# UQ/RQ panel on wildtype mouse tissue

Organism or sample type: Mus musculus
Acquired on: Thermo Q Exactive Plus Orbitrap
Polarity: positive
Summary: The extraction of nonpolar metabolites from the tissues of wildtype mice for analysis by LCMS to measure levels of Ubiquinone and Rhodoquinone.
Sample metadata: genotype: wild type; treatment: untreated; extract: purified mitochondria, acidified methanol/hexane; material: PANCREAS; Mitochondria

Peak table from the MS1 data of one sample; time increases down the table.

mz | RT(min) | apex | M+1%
862.530 | 2.23 | 3.4e4 | -
721.562 | 2.23 | 2.8e4 | -
944.491 | 2.23 | 2.6e4 | -
927.515 | 2.24 | 3.0e4 | -
821.540 | 2.24 | 2.9e4 | -
704.551 | 2.24 | 2.8e4 | -
675.479 | 2.24 | 2.3e4 | -
916.529 | 2.24 | 3.7e4 | -
930.606 | 2.24 | 3.2e4 | -
631.557 | 2.24 | 3.1e4 | -
882.617 | 2.24 | 2.9e4 | -
903.571 | 2.24 | 2.8e4 | -
749.524 | 2.24 | 2.5e4 | -
846.610 | 2.24 | 2.3e4 | -
839.628 | 2.24 | 8.5e4 | -
942.494 | 2.24 | 4.7e4 | -
774.639 | 2.24 | 4.4e4 | -
928.768 | 2.24 | 3.2e4 | -
624.485 | 2.24 | 2.3e4 | -
621.460 | 2.25 | 2.4e4 | -
858.523 | 2.25 | 7.8e4 | -
779.566 | 2.25 | 2.3e4 | -
839.548 | 2.25 | 3.8e4 | -
917.518 | 2.25 | 2.2e4 | -
843.528 | 2.26 | 2.3e4 | -
600.510 | 2.26 | 2.2e4 | -
815.548 | 2.26 | 4.9e4 | -
860.498 | 2.26 | 4.8e4 | -
903.595 | 2.26 | 3.2e4 | -
943.486 | 2.26 | 3.1e4 | -
866.659 | 2.26 | 2.6e4 | -
774.617 | 2.26 | 4.5e4 | -
903.587 | 2.26 | 3.5e4 | -
926.520 | 2.27 | 5.4e4 | -
881.614 | 2.27 | 3.6e4 | -
626.530 | 2.27 | 3.0e4 | -
857.580 | 2.28 | 2.2e4 | -
798.582 | 2.28 | 3.8e4 | -
877.569 | 2.28 | 3.5e4 | -
626.524 | 2.28 | 2.8e4 | -
829.536 | 2.28 | 2.7e4 | -
861.513 | 2.28 | 2.8e4 | -
799.558 | 2.28 | 2.1e4 | -
708.494 | 2.28 | 2.1e4 | -
928.583 | 2.29 | 3.1e4 | -
759.211 | 2.29 | 4.6e4 | -
717.520 | 2.29 | 3.0e4 | -
846.614 | 2.30 | 2.1e4 | -
839.535 | 2.30 | 5.8e4 | -
930.621 | 2.31 | 2.8e4 | -
928.578 | 2.31 | 2.7e4 | -
884.523 | 2.31 | 2.3e4 | -
798.607 | 2.32 | 3.5e4 | -
721.561 | 2.32 | 2.2e4 | -
861.525 | 2.32 | 3.3e4 | -
944.472 | 2.32 | 2.2e4 | -
828.532 | 2.33 | 3.4e4 | -
774.605 | 2.34 | 3.1e4 | -
822.548 | 2.34 | 2.5e4 | -
903.593 | 2.34 | 2.8e4 | -
749.510 | 2.34 | 2.3e4 | -
928.611 | 2.35 | 3.0e4 | -
761.214 | 2.35 | 2.3e4 | -
856.584 | 2.35 | 2.2e4 | -
820.577 | 2.35 | 3.0e4 | -
846.615 | 2.35 | 2.1e4 | -
704.548 | 2.36 | 2.3e4 | -
834.244 | 2.36 | 2.5e4 | -
933.535 | 2.36 | 2.2e4 | -
874.731 | 2.37 | 3.4e4 | -
877.563 | 2.38 | 3.6e4 | -
774.614 | 2.38 | 3.5e4 | -
882.601 | 2.38 | 2.7e4 | -
864.550 | 2.38 | 3.3e4 | -
844.625 | 2.38 | 2.4e4 | 37
798.586 | 2.38 | 3.1e4 | -
878.582 | 2.38 | 2.5e4 | -
884.512 | 2.39 | 2.8e4 | -
928.580 | 2.39 | 3.2e4 | -
828.512 | 2.39 | 3.4e4 | -
930.624 | 2.40 | 2.4e4 | -
832.248 | 2.40 | 3.4e4 | -
884.507 | 2.41 | 2.4e4 | -
874.493 | 2.41 | 2.9e4 | -
798.610 | 2.42 | 3.1e4 | -
878.563 | 2.42 | 2.4e4 | -
865.574 | 2.42 | 2.7e4 | -
820.585 | 2.42 | 2.6e4 | -
708.505 | 2.42 | 2.9e4 | -
878.580 | 2.44 | 2.7e4 | -
912.575 | 2.44 | 2.9e4 | -
944.483 | 2.44 | 2.3e4 | -
928.604 | 2.44 | 3.4e4 | -
631.556 | 2.44 | 2.8e4 | -
820.593 | 2.44 | 2.6e4 | -
846.612 | 2.44 | 2.4e4 | -
759.209 | 2.44 | 4.4e4 | -
877.564 | 2.45 | 3.5e4 | -
957.525 | 2.45 | 2.9e4 | -
928.577 | 2.45 | 2.9e4 | -
882.603 | 2.45 | 2.5e4 | -
749.510 | 2.46 | 2.4e4 | -
844.610 | 2.46 | 2.2e4 | 54
774.613 | 2.46 | 3.1e4 | -
862.530 | 2.46 | 3.0e4 | -
846.635 | 2.47 | 2.7e4 | -
928.607 | 2.48 | 3.6e4 | -
861.524 | 2.48 | 3.1e4 | -
842.534 | 2.48 | 2.8e4 | -
864.558 | 2.49 | 3.4e4 | -
833.244 | 2.49 | 3.2e4 | -
760.218 | 2.50 | 4.0e4 | -
798.606 | 2.50 | 3.2e4 | -
846.619 | 2.50 | 2.1e4 | -
731.582 | 2.50 | 3.8e4 | -
929.572 | 2.50 | 2.1e4 | -
834.243 | 2.50 | 2.6e4 | -
926.528 | 2.51 | 3.9e4 | -
844.618 | 2.51 | 2.4e4 | -
620.432 | 2.51 | 2.4e4 | -
878.574 | 2.51 | 2.6e4 | -
631.557 | 2.51 | 2.9e4 | -
846.635 | 2.51 | 2.4e4 | -
749.524 | 2.51 | 2.2e4 | -
926.519 | 2.52 | 4.4e4 | -
875.517 | 2.52 | 2.1e4 | -
916.529 | 2.52 | 2.6e4 | -
815.544 | 2.53 | 4.8e4 | -
877.559 | 2.53 | 3.6e4 | -
868.526 | 2.53 | 2.3e4 | -
858.508 | 2.53 | 8.5e4 | -
764.603 | 2.53 | 5.6e4 | -
942.486 | 2.53 | 3.6e4 | -
874.535 | 2.53 | 3.5e4 | -
799.539 | 2.53 | 2.7e4 | -
852.527 | 2.53 | 2.1e4 | -
826.555 | 2.53 | 2.6e4 | -
903.588 | 2.53 | 3.3e4 | -
849.555 | 2.53 | 2.3e4 | -
957.516 | 2.54 | 2.3e4 | -
860.510 | 2.54 | 5.2e4 | -
886.549 | 2.54 | 4.5e4 | -
864.538 | 2.55 | 3.1e4 | -
843.527 | 2.55 | 2.2e4 | -
798.606 | 2.55 | 4.1e4 | -
870.548 | 2.55 | 2.2e4 | -
865.558 | 2.56 | 2.4e4 | -
878.568 | 2.56 | 2.9e4 | -
927.521 | 2.56 | 2.5e4 | -
774.638 | 2.56 | 4.2e4 | -
928.770 | 2.56 | 2.4e4 | -
798.585 | 2.56 | 4.7e4 | -
721.565 | 2.56 | 2.6e4 | -
854.589 | 2.57 | 2.8e4 | -
930.601 | 2.57 | 2.1e4 | -
839.555 | 2.57 | 4.5e4 | -
797.593 | 2.57 | 7.4e4 | -
758.277 | 2.57 | 5.9e4 | -
912.569 | 2.57 | 3.5e4 | -
914.760 | 2.57 | 2.6e4 | -
864.522 | 2.57 | 2.6e4 | -
818.589 | 2.58 | 6.4e4 | -
843.668 | 2.58 | 4.1e4 | -
774.619 | 2.58 | 3.4e4 | -
759.272 | 2.58 | 3.1e4 | -
849.540 | 2.58 | 2.8e4 | -
943.491 | 2.58 | 2.6e4 | -
875.529 | 2.58 | 2.3e4 | -
858.523 | 2.58 | 8.0e4 | -
842.686 | 2.58 | 7.2e4 | -
916.525 | 2.58 | 2.4e4 | -
764.622 | 2.59 | 8.2e4 | -
784.285 | 2.59 | 2.8e4 | -
820.581 | 2.59 | 3.4e4 | -
916.534 | 2.59 | 2.7e4 | -
815.562 | 2.60 | 4.1e4 | -
884.749 | 2.60 | 3.1e4 | -
850.531 | 2.60 | 2.6e4 | -
872.545 | 2.60 | 2.1e4 | -
827.565 | 2.60 | 2.9e4 | -
866.682 | 2.61 | 3.7e4 | -
932.525 | 2.61 | 2.5e4 | -
914.555 | 2.61 | 2.3e4 | -
824.540 | 2.61 | 4.8e4 | -
949.742 | 2.61 | 3.0e4 | 70
829.552 | 2.61 | 5.3e4 | -
824.559 | 2.61 | 4.7e4 | -
842.507 | 2.61 | 4.7e4 | -
867.664 | 2.61 | 2.1e4 | -
799.534 | 2.61 | 4.5e4 | -
854.586 | 2.61 | 3.6e4 | -
849.552 | 2.61 | 3.3e4 | -
821.540 | 2.61 | 2.7e4 | -
839.656 | 2.62 | 8.4e4 | -
948.743 | 2.62 | 4.5e4 | 67
740.527 | 2.62 | 4.1e4 | 55
721.574 | 2.62 | 2.4e4 | -
896.709 | 2.62 | 3.9e4 | -
749.642 | 2.62 | 3.7e4 | -
722.498 | 2.62 | 2.6e4 | -
